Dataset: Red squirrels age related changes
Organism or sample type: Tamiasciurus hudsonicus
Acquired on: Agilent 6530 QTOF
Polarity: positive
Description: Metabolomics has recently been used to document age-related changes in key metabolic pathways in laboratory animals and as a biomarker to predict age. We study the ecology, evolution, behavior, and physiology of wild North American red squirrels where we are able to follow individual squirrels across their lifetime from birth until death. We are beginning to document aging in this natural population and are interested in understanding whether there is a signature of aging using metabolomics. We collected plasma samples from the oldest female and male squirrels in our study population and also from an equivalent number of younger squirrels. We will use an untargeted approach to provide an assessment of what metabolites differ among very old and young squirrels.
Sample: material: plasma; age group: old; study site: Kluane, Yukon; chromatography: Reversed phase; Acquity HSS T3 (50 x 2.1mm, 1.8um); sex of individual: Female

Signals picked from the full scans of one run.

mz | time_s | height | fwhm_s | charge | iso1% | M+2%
639.410 | 1351 | 4.9e3 | 3 | - | - | -
388.758 | 1351 | 4.2e3 | 2 | 2 | 70 | -
531.356 | 1351 | 3.5e3 | 3 | - | - | -
996.683 | 1351 | 3.4e3 | 4 | 1 | 69 | -
445.271 | 1351 | 3.0e3 | 2 | - | - | -
372.311 | 1351 | 1.9e4 | 3 | 1 | 26 | -
529.331 | 1351 | 1.9e4 | 3 | 2 | 57 | -
197.119 | 1351 | 1.8e4 | 3 | 2 | 23 | -
263.237 | 1351 | 1.7e4 | 3 | - | - | -
451.793 | 1351 | 1.5e4 | 3 | 2 | 57 | -
283.641 | 1351 | 8.6e3 | 4 | 2 | 30 | -
590.301 | 1351 | 6.1e3 | 4 | 1 | 38 | -
460.781 | 1351 | 5.7e3 | 3 | - | - | -
359.256 | 1351 | 4.9e3 | 2 | - | - | -
600.328 | 1351 | 4.9e3 | 4 | - | - | -
245.225 | 1351 | 3.9e3 | 3 | - | - | -
284.640 | 1351 | 3.9e3 | 4 | - | - | -
282.643 | 1351 | 3.7e3 | 3 | - | - | -
540.316 | 1351 | 3.2e3 | 5 | 2 | 53 | -
790.496 | 1351 | 3.0e3 | 5 | - | - | -
794.493 | 1351 | 3.0e3 | 3 | - | - | -
435.227 | 1351 | 2.8e3 | 3 | - | - | -
439.280 | 1352 | 1.2e4 | 3 | - | - | -
411.207 | 1352 | 6.1e3 | 3 | - | - | -
304.154 | 1352 | 5.9e3 | 4 | 2 | 42 | -
251.201 | 1352 | 4.5e3 | 3 | - | - | -
538.818 | 1352 | 3.9e3 | 3 | - | - | -
605.290 | 1352 | 3.6e3 | 5 | - | - | -
383.261 | 1352 | 3.4e3 | 5 | - | - | -
413.201 | 1352 | 3.2e3 | 3 | - | - | -
305.155 | 1352 | 3.1e3 | 3 | - | - | -
275.656 | 1352 | 2.8e3 | 3 | - | - | -
391.329 | 1352 | 9.4e3 | 3 | - | - | -
256.264 | 1352 | 7.7e3 | 3 | - | - | -
369.349 | 1352 | 6.6e3 | 7 | - | - | -
490.293 | 1352 | 5.7e3 | 2 | - | - | -
417.299 | 1352 | 4.3e3 | 5 | - | - | -
521.342 | 1352 | 4.0e3 | 11 | - | - | -
471.332 | 1352 | 3.1e3 | 3 | - | - | -
690.431 | 1353 | 5.3e3 | 4 | 1 | 54 | -
303.230 | 1353 | 3.9e3 | 2 | - | - | -
470.800 | 1353 | 3.1e3 | 4 | - | - | -
557.330 | 1353 | 2.8e3 | 4 | - | - | -
415.283 | 1353 | 1.3e4 | 4 | 1 | 26 | -
333.241 | 1353 | 1.2e4 | 6 | 1 | 20 | -
260.658 | 1353 | 5.9e3 | 3 | - | - | -
393.296 | 1353 | 5.8e3 | 3 | - | - | -
636.422 | 1353 | 4.6e3 | 3 | - | - | -
473.327 | 1353 | 4.4e3 | 3 | 1 | 39 | -
351.256 | 1354 | 1.6e4 | 4 | 1 | 23 | -
440.313 | 1354 | 1.5e4 | 3 | 1 | 32 | -
302.650 | 1354 | 9.0e3 | 3 | 2 | 36 | -
349.270 | 1354 | 7.7e3 | 4 | - | - | -
643.399 | 1354 | 5.5e3 | 3 | - | - | -
567.342 | 1354 | 5.4e3 | 3 | 2 | 61 | -
628.316 | 1354 | 5.1e3 | 3 | - | - | -
116.986 | 1354 | 4.8e3 | 14 | - | - | -
462.300 | 1354 | 4.4e3 | 3 | - | - | -
457.326 | 1354 | 4.2e3 | 6 | - | - | -
301.648 | 1354 | 3.8e3 | 3 | - | - | -
303.649 | 1354 | 3.8e3 | 3 | - | - | -
295.225 | 1354 | 3.2e3 | 5 | - | - | -
662.408 | 1354 | 2.8e3 | 3 | - | - | -
186.981 | 1354 | 1.2e4 | 14 | - | - | -
879.740 | 1354 | 9.3e3 | 5 | - | - | -
475.335 | 1354 | 7.9e3 | 4 | 1 | 32 | -
159.093 | 1354 | 6.4e3 | 4 | - | - | -
253.216 | 1354 | 5.7e3 | 3 | - | - | -
688.425 | 1354 | 3.3e3 | 6 | - | - | -
305.245 | 1355 | 1.0e4 | 8 | 1 | 21 | -
311.258 | 1355 | 7.2e3 | 6 | - | - | -
261.221 | 1355 | 4.7e3 | 3 | - | - | -
333.154 | 1355 | 4.4e3 | 4 | - | - | -
283.262 | 1355 | 3.7e3 | 8 | - | - | -
301.211 | 1355 | 3.4e3 | 4 | - | - | -
126.987 | 1355 | 3.0e3 | 13 | - | - | -
646.403 | 1355 | 2.9e3 | 5 | - | - | -
99.969 | 1355 | 1.2e4 | 14 | - | - | -
297.278 | 1355 | 1.1e4 | 5 | 1 | 22 | -
555.342 | 1355 | 4.3e3 | 5 | 2 | 60 | -
707.483 | 1355 | 2.9e3 | 3 | - | - | -
420.775 | 1356 | 1.1e4 | 3 | - | - | -
142.990 | 1356 | 4.5e3 | 14 | - | - | -
451.320 | 1356 | 4.3e3 | 5 | - | - | -
564.330 | 1356 | 2.8e3 | 9 | 2 | 53 | -
464.314 | 1356 | 1.8e4 | 3 | 1 | 27 | -
552.331 | 1356 | 1.2e4 | 3 | 2 | 66 | -
805.022 | 1356 | 8.3e3 | 3 | 2 | 77 | -
808.030 | 1356 | 8.3e3 | 3 | 2 | 95 | -
608.326 | 1356 | 6.3e3 | 2 | 1 | 43 | -
289.649 | 1356 | 5.9e3 | 4 | 2 | 38 | -
240.100 | 1356 | 5.6e3 | 4 | - | - | -
486.299 | 1356 | 4.8e3 | 3 | - | - | -
429.335 | 1356 | 4.6e3 | 3 | 1 | 39 | -
814.514 | 1356 | 3.7e3 | 2 | - | - | -
290.650 | 1357 | 1.3e4 | 4 | - | - | -
834.518 | 1357 | 3.5e3 | 5 | - | - | -
998.702 | 1357 | 3.4e3 | 3 | - | - | -
558.354 | 1357 | 1.9e4 | 4 | 1 | 36 | 14
504.312 | 1357 | 1.4e4 | 3 | 1 | 28 | -
313.273 | 1357 | 1.2e4 | 4 | 1 | 22 | -
650.438 | 1357 | 1.1e4 | 4 | 1 | 40 | -
408.775 | 1357 | 9.0e3 | 3 | 2 | 56 | -
604.315 | 1357 | 7.6e3 | 6 | 1 | 51 | -
614.342 | 1357 | 6.0e3 | 5 | 1 | 48 | -
260.639 | 1357 | 3.8e3 | 3 | - | - | -
704.447 | 1358 | 1.3e4 | 4 | 1 | 45 | 28
437.303 | 1358 | 1.3e4 | 2 | 1 | 33 | -
443.333 | 1358 | 1.0e4 | 3 | 1 | 32 | -
487.357 | 1358 | 8.6e3 | 3 | - | - | -
399.314 | 1358 | 7.9e3 | 5 | 1 | 30 | -
354.175 | 1358 | 7.9e3 | 4 | 1 | 28 | -
672.418 | 1358 | 7.3e3 | 4 | 1 | 50 | -
700.422 | 1358 | 4.6e3 | 4 | - | - | -
678.436 | 1358 | 4.1e3 | 3 | 1 | 47 | 39
494.348 | 1358 | 3.9e3 | 3 | - | - | -
313.152 | 1358 | 3.0e3 | 4 | - | - | -
352.180 | 1358 | 1.8e4 | 4 | - | - | -
293.180 | 1358 | 1.3e4 | 4 | 1 | 26 | -
685.416 | 1358 | 7.1e3 | 4 | 1 | 56 | 27
575.404 | 1358 | 6.4e3 | 4 | - | - | -
471.345 | 1358 | 5.7e3 | 2 | - | - | -
619.435 | 1358 | 5.2e3 | 3 | - | - | -
334.208 | 1358 | 4.9e3 | 4 | - | - | -
350.179 | 1358 | 3.0e3 | 3 | - | - | -
588.323 | 1358 | 2.8e3 | 2 | - | - | -
879.740 | 1359 | 1.7e4 | 3 | 1 | 64 | 28
273.666 | 1359 | 1.4e4 | 3 | - | - | -
671.574 | 1359 | 1.3e4 | 3 | 1 | 54 | 24
168.982 | 1359 | 1.1e4 | 10 | 1 | 20 | -
415.317 | 1359 | 1.1e4 | 4 | 1 | 43 | -
309.240 | 1359 | 8.0e3 | 4 | - | - | -
381.215 | 1359 | 5.7e3 | 2 | - | - | -
663.458 | 1359 | 5.2e3 | 6 | - | - | -
501.354 | 1359 | 4.7e3 | 3 | - | - | -
453.327 | 1359 | 4.1e3 | 4 | - | - | -
707.486 | 1359 | 4.1e3 | 2 | - | - | -
899.707 | 1359 | 3.8e3 | 3 | 1 | 71 | -
283.652 | 1359 | 3.4e3 | 3 | - | - | -
455.317 | 1359 | 3.4e3 | 5 | - | - | -
684.421 | 1359 | 3.2e3 | 4 | - | - | -
443.212 | 1359 | 3.1e3 | 4 | - | - | -
173.961 | 1359 | 3.1e3 | 10 | - | - | -
915.703 | 1359 | 2.9e3 | 3 | - | - | -
730.451 | 1359 | 2.9e3 | 4 | - | - | -
145.954 | 1359 | 1.5e4 | 14 | - | - | -
140.995 | 1359 | 1.1e4 | 14 | - | - | -
282.278 | 1359 | 1.1e4 | 2 | - | - | -
141.960 | 1359 | 9.8e3 | 14 | - | - | -
466.328 | 1359 | 9.0e3 | 3 | 1 | 43 | -
439.317 | 1359 | 6.8e3 | 2 | - | - | -
322.234 | 1359 | 5.3e3 | 3 | - | - | -
877.726 | 1359 | 5.3e3 | 3 | 1 | 63 | -
901.722 | 1359 | 5.2e3 | 3 | - | - | -
638.404 | 1359 | 5.0e3 | 3 | 1 | 49 | -
101.965 | 1359 | 4.8e3 | 14 | - | - | -
403.284 | 1359 | 4.7e3 | 3 | - | - | -
660.403 | 1359 | 4.7e3 | 3 | - | - | -
718.432 | 1359 | 4.6e3 | 4 | 1 | 50 | -
572.362 | 1359 | 4.5e3 | 3 | - | - | -
174.957 | 1359 | 4.4e3 | 13 | - | - | -
931.700 | 1359 | 4.3e3 | 3 | - | - | -
255.232 | 1359 | 4.2e3 | 3 | - | - | -
863.707 | 1359 | 4.0e3 | 3 | - | - | -
167.012 | 1359 | 3.9e3 | 13 | - | - | -
662.421 | 1359 | 3.8e3 | 5 | - | - | -
127.960 | 1359 | 3.5e3 | 7 | - | - | -
299.256 | 1359 | 3.2e3 | 4 | - | - | -
182.973 | 1359 | 3.2e3 | 3 | - | - | -
379.283 | 1360 | 1.8e4 | 2 | - | - | -
419.317 | 1360 | 1.5e4 | 2 | 1 | 32 | -
436.341 | 1360 | 8.3e3 | 2 | - | - | -
257.227 | 1360 | 4.4e3 | 2 | - | - | -
574.384 | 1360 | 3.2e3 | 3 | - | - | -
195.136 | 1360 | 3.1e3 | 2 | - | - | -
964.662 | 1360 | 1.2e4 | 3 | 1 | 65 | 25
432.774 | 1360 | 1.1e4 | 2 | 2 | 50 | -
550.385 | 1360 | 1.0e4 | 3 | - | - | -
490.816 | 1360 | 5.6e3 | 3 | - | - | -
535.356 | 1360 | 3.8e3 | 9 | - | - | -
808.032 | 1361 | 1.6e4 | 5 | 2 | 97 | -
311.161 | 1361 | 1.6e4 | 8 | 2 | 36 | -
289.649 | 1361 | 6.9e3 | 5 | - | - | -
312.162 | 1361 | 6.3e3 | 5 | - | - | -
551.830 | 1361 | 5.9e3 | 4 | - | - | -
544.846 | 1361 | 4.9e3 | 5 | - | - | -
554.833 | 1361 | 4.0e3 | 5 | - | - | -
814.010 | 1361 | 1.5e4 | 4 | 2 | 83 | -
813.011 | 1361 | 5.5e3 | 4 | 2 | 81 | -
811.009 | 1361 | 3.1e3 | 3 | - | - | -
506.358 | 1362 | 5.1e3 | 6 | - | - | -
551.334 | 1363 | 9.5e3 | 3 | - | - | -
291.648 | 1363 | 9.5e3 | 5 | 2 | 34 | -
554.332 | 1363 | 7.2e3 | 5 | - | - | -
784.000 | 1363 | 5.8e3 | 3 | 2 | 102 | -
304.235 | 1363 | 4.4e3 | 4 | - | - | -
550.829 | 1363 | 3.9e3 | 4 | - | - | -
963.638 | 1363 | 3.0e3 | 3 | - | - | -
812.512 | 1363 | 2.9e3 | 5 | - | - | -
622.407 | 1363 | 1.1e4 | 4 | - | - | -
